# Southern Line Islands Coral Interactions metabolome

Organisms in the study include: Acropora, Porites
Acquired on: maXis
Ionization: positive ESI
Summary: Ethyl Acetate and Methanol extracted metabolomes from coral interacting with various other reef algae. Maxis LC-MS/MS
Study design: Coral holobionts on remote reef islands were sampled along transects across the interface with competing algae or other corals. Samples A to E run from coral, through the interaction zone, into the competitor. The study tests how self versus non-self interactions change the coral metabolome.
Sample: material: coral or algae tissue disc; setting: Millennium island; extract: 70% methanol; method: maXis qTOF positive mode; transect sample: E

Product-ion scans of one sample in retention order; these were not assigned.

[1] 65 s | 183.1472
63.0586:17 96.9995:23 97.9545:29 98.9624:25 101.9527:41 108.9926:29 115.9686:38 116.9708:43 117.0983:7 124.9779:48 126.9638:45 133.9763:100 136.9440:39 136.9696:25 138.9613:30 140.9510:33 156.9780:24 158.9466:35 173.8808:4 174.9766:23 181.1276:29

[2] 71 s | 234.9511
94.0004:30 138.9613:25 139.0083:26 145.0709:33 154.9285:21 155.9149:27 155.9497:30 157.9495:21 158.9290:20 164.0659:4 166.9565:34 168.9791:19 169.9689:20 175.0322:22 177.1001:13 177.9036:25 177.9434:23 180.9160:18 183.9538:22 184.9594:9 188.8504:22 190.9541:28 192.9367:24 194.9555:38 198.9297:100 200.9104:16 216.1699:19 218.9441:20 219.1415:31 220.9010:22

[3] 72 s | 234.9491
100.9893:34 104.9537:28 123.9983:29 132.9462:28 134.9368:23 136.9209:40 156.9761:60 161.0813:27 163.9357:44 164.9694:22 166.9565:19 170.9118:30 178.9428:24 180.9184:46 194.9515:54 198.9272:62 199.9266:37 216.9419:100 217.1510:25 229.0593:28

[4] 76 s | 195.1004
62.0870:45 88.9522:48 120.9541:55 128.9581:40 134.9424:47 138.9505:52 154.9789:52 156.9630:100 162.0500:60 174.9739:43 193.0218:38

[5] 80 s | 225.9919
100.8853:29 100.9553:36 113.9619:40 116.9451:40 116.9688:22 118.9662:40 120.9543:31 122.9566:41 126.9725:20 127.0039:17 134.0224:14 138.9577:38 148.9462:100 155.9146:48 156.9672:39 160.8919:34 166.9539:41 174.9792:41 175.9468:41 179.9078:29 180.9425:32 184.9644:32 198.9513:12

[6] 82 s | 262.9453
113.9620:30 143.9367:36 149.1261:26 164.9209:46 168.9272:40 170.9640:59 175.9654:27 198.9326:100 213.9339:41 215.9473:14 216.9436:41 218.9556:17 226.9197:32 244.9351:33 249.9161:38 253.8424:41

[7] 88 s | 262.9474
134.9387:29 136.9250:30 160.0825:39 182.9237:42 194.9153:41 198.9274:100 199.0271:14 201.9664:9 213.8522:27 215.9471:34 216.9398:37 218.9433:28 224.9062:26 234.9394:35 236.9429:26 243.9392:48 252.9646:21

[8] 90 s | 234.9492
120.9542:56 125.9294:9 136.9202:41 139.1111:68 150.0094:50 150.9641:100 161.1190:38 164.9641:43 166.9537:62 176.8930:42 179.9450:12 180.9476:50 182.9020:46 188.9292:42 188.9784:41 198.0369:14 198.9258:38 199.9292:57 200.9295:37 203.9312:60 212.9129:49 216.9337:44 234.9456:37

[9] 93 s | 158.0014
88.9545:44 97.9566:47 110.0070:34 113.9856:44 115.9640:50 116.9348:43 116.9757:49 124.9747:45 133.9784:100 134.9322:33 134.9764:48 136.8976:27

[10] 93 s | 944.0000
135.0502:55 731.7108:82 771.6790:49 794.6095:100 817.4489:9 828.7149:62

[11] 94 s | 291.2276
121.0007:4 132.8434:28 132.8985:30 155.9251:39 160.1309:25 161.1374:22 162.9870:40 164.9852:30 179.9084:36 182.9997:20 196.9162:30 198.9182:23 203.9207:34 214.9429:34 222.8789:43 234.9473:100 237.8698:13 250.8868:39 252.8515:34 281.2057:30

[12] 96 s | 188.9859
114.9520:35 115.0502:46 116.9279:11 117.0657:29 118.9619:32 120.9631:38 122.9368:30 122.9544:23 134.9410:100 154.9519:48 156.9565:29 176.9780:31

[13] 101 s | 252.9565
107.0786:32 120.9563:35 123.1176:12 134.9429:29 142.9852:23 146.9197:29 150.8075:12 152.9414:21 177.1233:25 180.9207:29 181.0707:17 186.9263:21 194.9511:37 198.9244:100 199.9262:24 200.9181:14 201.0366:14 202.8893:33 205.9855:25 206.8977:21 208.9238:21 209.9492:18 216.9384:52 218.9404:21 219.2143:25 234.9495:72 235.0962:32 235.9458:21 236.9410:25 242.8892:27

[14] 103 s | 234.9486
101.9537:47 145.0971:58 146.9635:35 154.9767:50 157.1174:51 164.9785:52 168.9142:30 170.9171:37 172.9396:46 173.9252:38 176.1872:15 191.9370:49 194.9599:53 195.9254:24 198.9247:38 200.9270:32 200.9863:39 204.8990:52 206.0545:47 212.9801:12 213.9368:28 216.9357:35 217.9357:55 220.0053:30 234.9475:100

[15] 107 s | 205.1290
97.9526:38 104.0486:52 116.9304:23 118.9687:47 128.9744:32 135.9490:53 138.9638:100 139.8898:40 142.9549:50 156.9681:34 164.9672:28 177.9807:28 183.9458:40 203.0008:13

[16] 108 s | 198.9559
44.9611:25 106.9905:25 115.9596:21 116.9239:15 116.9820:19 120.9501:23 122.9437:23 134.9391:23 136.0186:5 137.9755:21 138.9508:23 139.8898:18 140.9511:23 144.0970:27 156.9594:100 157.9696:24 158.9686:21 174.9744:25 176.9703:21

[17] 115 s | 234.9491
106.9781:38 125.9364:44 126.9099:32 132.9671:38 135.1263:20 136.9183:48 137.0837:33 140.9746:38 152.9532:40 154.9298:46 156.9704:35 158.0070:42 158.9290:46 168.9776:71 170.9641:29 174.9795:43 198.9277:53 199.9264:42 200.9160:37 206.9815:26 212.9182:61 214.9192:43 216.9445:39 217.9439:38 234.9458:100

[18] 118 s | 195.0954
96.8836:37 100.9493:44 116.9301:40 120.0432:42 120.9477:35 122.0644:34 124.9890:37 129.0690:42 132.0230:65 134.9352:39 138.9478:100 140.9578:38 146.9658:25 152.9540:43 156.9605:36 157.0549:18 174.9670:52

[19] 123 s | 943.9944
223.7823:12 265.1109:77 265.2082:60 473.8491:100 476.5739:12 609.6392:65 648.7202:25 816.6325:32 853.5267:83

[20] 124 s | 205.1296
98.9555:43 115.9615:54 117.9460:58 120.9631:43 136.9926:69 138.9627:100 144.9772:49 146.9662:43 149.0920:35 156.9749:46 158.9012:44 164.9694:47 166.9025:46 169.9141:37 174.9872:33 176.9224:43 177.9006:42

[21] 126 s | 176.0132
53.9689:29 87.9361:53 90.9021:53 92.9017:47 94.8997:44 97.9682:46 100.9534:40 106.9925:36 116.0988:30 116.9259:47 120.9486:40 122.9451:94 137.9753:51 138.9559:92 139.9673:46 140.9580:100 150.9571:41 156.9665:44 157.9619:57 158.9671:41 166.9567:41

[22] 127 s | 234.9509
116.9325:67 122.9657:55 138.9614:100 150.9646:45 152.9544:36 154.9448:39 165.9759:44 170.9617:60 182.9133:44 194.9102:47 198.9223:42 202.2046:29 203.9290:53 208.9362:54 216.9364:62 230.9252:45 232.8589:67 232.8862:72 232.9682:44

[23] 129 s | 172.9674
88.9788:40 103.9592:66 106.9905:48 110.0110:35 111.0804:29 116.9288:51 132.0004:38 133.1023:43 133.9720:22 134.9425:54 136.0627:59 138.9465:100 142.9834:42 154.9819:57 156.9656:89 157.9645:45 163.9615:49

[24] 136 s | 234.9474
107.0294:31 116.9322:37 136.9181:42 157.9642:25 168.9736:100 170.9248:24 172.9710:27 187.9103:39 196.9351:39 198.9321:28 203.0116:24 209.9525:35 211.9356:36 216.9406:24 230.9341:36 234.9512:66

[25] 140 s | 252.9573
102.9712:46 107.8506:42 116.9280:28 134.0110:32 136.9182:33 145.0157:41 149.0265:19 151.0671:43 172.9136:40 174.9794:31 181.9158:41 183.9158:47 194.9572:47 198.9199:55 200.9271:44 201.9384:51 202.8898:41 202.9522:29 208.9216:32 216.9342:73 218.9414:59 220.9482:39 233.9289:30 234.9470:100 235.9485:21 236.9397:35 250.8043:6

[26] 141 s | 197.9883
97.9877:25 116.9322:30 120.9480:34 134.9387:35 137.9704:27 138.9516:71 138.9798:27 140.9601:29 141.9688:25 154.1921:10 154.9816:28 156.9623:100 157.9615:25 158.9629:32 169.9556:13 172.9866:23 174.9738:32 175.9705:29 176.9647:27 176.9899:31 178.9028:20

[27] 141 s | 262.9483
133.0633:38 154.9642:42 159.0266:29 160.9348:31 169.8933:34 172.8767:10 172.9421:29 180.0440:39 198.9268:100 199.9238:38 200.8817:22 209.9207:33 209.9409:18 216.1197:44 216.9339:19 227.9220:45 234.9488:34 236.9459:27 244.9349:42

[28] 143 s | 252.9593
96.0958:50 130.0818:24 136.9507:37 149.9462:35 156.9652:28 164.1422:28 164.9234:40 165.8935:28 166.9025:27 173.1281:40 176.8986:35 183.9130:37 184.9374:29 193.0912:44 194.9043:41 194.9404:40 198.9274:96 200.9243:32 203.0201:31 212.9364:40 216.9376:100 217.1275:15 217.9246:33 218.9231:29 227.9431:30 228.9147:6 234.9069:48 234.9459:75 235.0717:10 236.9120:43 236.9468:63 238.2560:36 252.9562:28

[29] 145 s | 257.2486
136.9229:36 138.9636:39 165.9040:55 167.9199:14 168.8859:36 174.9874:38 176.9464:31 194.9156:31 198.9151:48 200.9402:100 212.9367:37 213.9573:52 216.9349:49 218.9145:38 218.9381:18 219.8786:31 220.8891:17 234.9340:43 236.9462:70 252.9460:28

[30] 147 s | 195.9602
100.9514:34 106.9863:25 109.0631:30 116.9297:54 117.9288:39 118.9577:23 120.9501:39 122.9479:34 125.0000:38 134.9365:26 135.0221:23 138.9498:37 140.9580:34 152.9517:29 154.9867:35 156.9626:32 174.9697:100 175.9813:48 191.0942:35

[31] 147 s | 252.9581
134.9990:20 137.9776:7 140.1392:14 152.9517:20 156.0888:23 164.9798:9 180.9186:28 183.9158:26 198.9252:30 199.9099:24 200.9193:53 208.9187:17 216.9344:94 217.8909:32 217.9408:26 218.9451:37 234.9438:100 235.9451:30 236.0769:10 236.8665:23 236.9462:28 237.9399:30 245.0661:24

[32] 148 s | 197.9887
47.9793:29 79.9265:32 95.9516:36 96.9406:26 98.1160:20 116.8592:4 116.9754:27 118.9078:30 121.9547:40 123.0738:32 124.9689:38 134.9387:24 136.9322:19 138.9498:96 138.9689:28 140.9534:48 149.9391:25 149.9927:28 156.9589:91 157.9632:21 158.9672:33 174.9661:100 174.9848:41 176.9724:30

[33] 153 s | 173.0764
92.8979:34 100.9515:45 103.9652:24 113.0122:30 116.9346:32 118.9230:28 120.9514:75 124.9689:49 134.9401:38 135.9372:28 138.9493:100 139.0082:32 139.9485:46 144.0371:28 154.9471:32 156.9622:79

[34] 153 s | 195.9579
116.9304:19 120.9545:37 134.9413:37 137.9309:28 138.9495:100 140.9557:22 146.9709:21 156.9656:66 174.9726:37 176.9412:7 176.9729:28 177.9301:26 179.9108:28 180.9187:28

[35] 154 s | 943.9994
630.1605:22 652.7123:46 658.9613:10 769.9152:14 783.0929:38 801.6540:41 823.5481:27 835.3275:20 847.7584:44 925.9246:15 940.7977:9 941.9152:15 942.0862:14 942.3367:9 943.9904:100

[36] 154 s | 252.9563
102.9491:45 106.9905:44 138.9637:100 150.8790:45 157.1002:37 162.9360:17 165.9861:25 175.1139:21 179.0736:37 183.9133:42 193.9555:45 194.9102:29 198.9289:74 199.9242:36 203.0630:10 204.9934:30 211.9476:40 216.9286:38 218.9359:31 219.9437:17 222.8905:18 234.9442:64 235.0019:13 235.9510:44 236.9536:42

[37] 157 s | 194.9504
69.0964:18 105.0742:53 110.0111:58 122.9457:32 124.9820:56 138.9378:48 138.9542:43 140.9533:40 145.0661:57 156.9588:100 156.9788:5 158.0169:43 163.9664:55 163.9868:64 170.9615:10 174.9821:48 178.9004:55 192.9808:27

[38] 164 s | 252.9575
97.9956:25 98.0606:31 107.0787:37 116.9601:38 118.9227:10 134.9455:29 144.9747:29 150.9690:38 156.9750:20 177.8978:39 178.0704:9 180.9236:35 198.9264:67 199.9328:36 200.9233:33 202.9575:9 208.9298:23 216.9367:43 217.9346:35 226.7515:11 234.9491:100 235.9525:41 236.9427:34

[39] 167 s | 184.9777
58.9077:22 97.9599:52 100.9540:100 118.9662:36 120.9431:31 120.9893:39 124.9754:97 126.9657:36 133.9790:47 134.9711:46 138.8977:37 138.9517:42 142.9854:50 161.9767:30 174.9826:54

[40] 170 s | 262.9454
70.0593:45 98.9754:29 136.0370:36 136.9159:36 152.9567:14 153.8984:51 164.9798:12 170.9667:30 172.9450:33 178.0920:31 182.9885:27 184.9024:39 185.9350:36 196.9884:33 198.9279:40 210.9171:21 214.9104:32 216.9606:33 219.9317:31 220.9068:29 221.9197:39 224.9453:33 226.9230:33 234.9468:33 244.9355:100 250.9083:37
